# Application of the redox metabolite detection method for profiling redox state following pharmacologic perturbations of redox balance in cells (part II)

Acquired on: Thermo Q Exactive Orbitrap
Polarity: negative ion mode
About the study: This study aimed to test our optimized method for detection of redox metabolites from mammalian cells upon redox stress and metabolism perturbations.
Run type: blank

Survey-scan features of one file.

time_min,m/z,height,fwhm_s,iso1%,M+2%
13.67,216.929,1.0e5,226,-,-
13.78,94.993,8.8e5,33,-,-
13.78,121.030,7.7e5,20,-,-
13.89,192.920,6.0e4,177,-,-
13.96,73.030,4.1e5,20,-,-
14.04,121.030,7.7e5,70,-,-
14.07,94.993,1.2e6,18,-,-
14.15,91.022,6.4e5,37,-,-
14.18,116.929,5.7e5,11,-,-
14.22,332.901,5.9e4,166,-,-
14.26,116.929,6.8e5,9,-,-
14.40,116.929,5.9e5,9,-,-
14.40,302.906,9.1e4,228,-,-
14.40,342.899,5.0e4,45,-,-
14.44,120.972,4.8e5,57,-,-
14.44,390.860,5.5e4,119,-,-
14.51,116.929,5.7e5,15,-,-
14.51,122.968,2.9e5,114,-,-
14.51,372.894,7.2e4,125,-,-
14.62,279.233,4.8e4,4,-,-
14.66,96.970,1.0e6,107,-,-
14.73,254.919,7.3e4,268,-,-
14.77,100.986,6.5e5,64,-,-
14.77,120.972,6.2e5,13,-,-
14.80,116.929,6.0e5,9,-,-
14.80,78.959,2.0e5,24,-,-
14.84,115.076,3.4e5,324,-,-
14.84,324.888,5.1e4,50,-,-
14.84,256.908,5.0e4,46,-,-
14.88,120.972,6.3e5,11,-,-
14.91,116.929,6.0e5,13,-,-
14.99,91.022,6.3e5,72,-,-
15.06,78.959,1.8e5,48,-,-
15.17,296.901,6.4e4,179,-,-
15.21,298.890,4.5e4,111,-,-
15.24,73.030,3.6e5,11,-,-
15.24,154.960,1.5e5,85,-,-
15.28,120.972,7.4e5,11,-,-
15.35,236.934,8.4e4,247,-,-
15.39,121.030,8.2e5,26,-,-
15.39,143.916,1.1e5,379,-,-
15.42,73.030,3.7e5,13,-,-
15.55,234.926,6.4e4,234,-,-
15.57,120.972,8.0e5,7,-,-
15.57,94.981,5.0e5,11,-,-
15.64,94.993,2.5e6,9,-,-
15.64,73.030,3.8e5,7,-,-
15.68,278.890,4.5e4,4,-,-
15.72,91.022,6.2e5,18,-,-
15.75,120.972,8.0e5,11,-,-
15.75,116.929,6.1e5,9,-,-
15.75,100.986,5.9e5,20,-,-
15.75,94.981,5.1e5,9,-,-
15.79,121.030,7.4e5,26,-,-
15.90,94.981,5.0e5,59,-,-
15.90,258.897,4.5e4,7,-,-
15.97,218.923,1.2e5,348,-,-
16.01,120.972,8.8e5,20,-,-
16.01,356.880,4.2e4,29,-,-
16.04,73.029,3.4e5,9,-,-
16.04,134.986,2.4e5,134,-,-
16.04,318.895,5.1e4,145,-,-
16.08,94.993,2.8e6,18,-,-
16.08,121.030,6.9e5,15,-,-
16.08,100.986,5.9e5,79,-,-
16.12,91.022,5.9e5,22,4,-
16.12,96.989,7.6e4,223,-,-
16.19,120.972,9.3e5,9,-,-
16.19,234.939,5.4e4,66,-,-
16.23,116.929,4.8e5,9,-,-
16.30,78.959,1.6e5,193,-,-
16.37,232.962,5.7e4,19,-,-
16.41,90.971,1.8e5,46,-,-
16.41,178.903,1.2e5,175,-,-
16.45,256.921,1.1e5,247,-,-
16.45,338.882,4.8e4,173,-,-
16.48,94.993,2.9e6,9,-,-
16.48,120.972,9.1e5,9,-,-
16.48,116.929,4.9e5,11,-,-
16.52,73.030,3.4e5,28,-,-
16.67,94.993,3.0e6,20,-,-
16.74,121.030,6.9e5,50,-,-
16.88,91.022,6.7e5,50,-,-
16.92,120.972,9.4e5,11,-,-
16.92,94.981,5.3e5,11,-,-
16.92,316.900,5.1e4,99,-,-
16.99,73.029,3.4e5,24,-,-
17.03,120.972,9.6e5,9,-,-
17.10,96.970,7.3e5,9,-,-
17.18,160.965,6.3e4,339,-,-
17.21,120.972,9.7e5,9,-,-
17.25,154.960,1.9e5,232,-,-
17.25,260.937,1.0e5,98,-,-
17.29,100.986,5.7e5,22,-,-
17.29,94.981,4.9e5,26,-,-
17.29,73.030,3.2e5,18,-,-
17.40,94.993,3.1e6,11,-,-
17.43,120.972,9.9e5,13,-,-
17.43,116.929,4.3e5,13,-,-
17.47,276.914,4.9e4,11,-,-
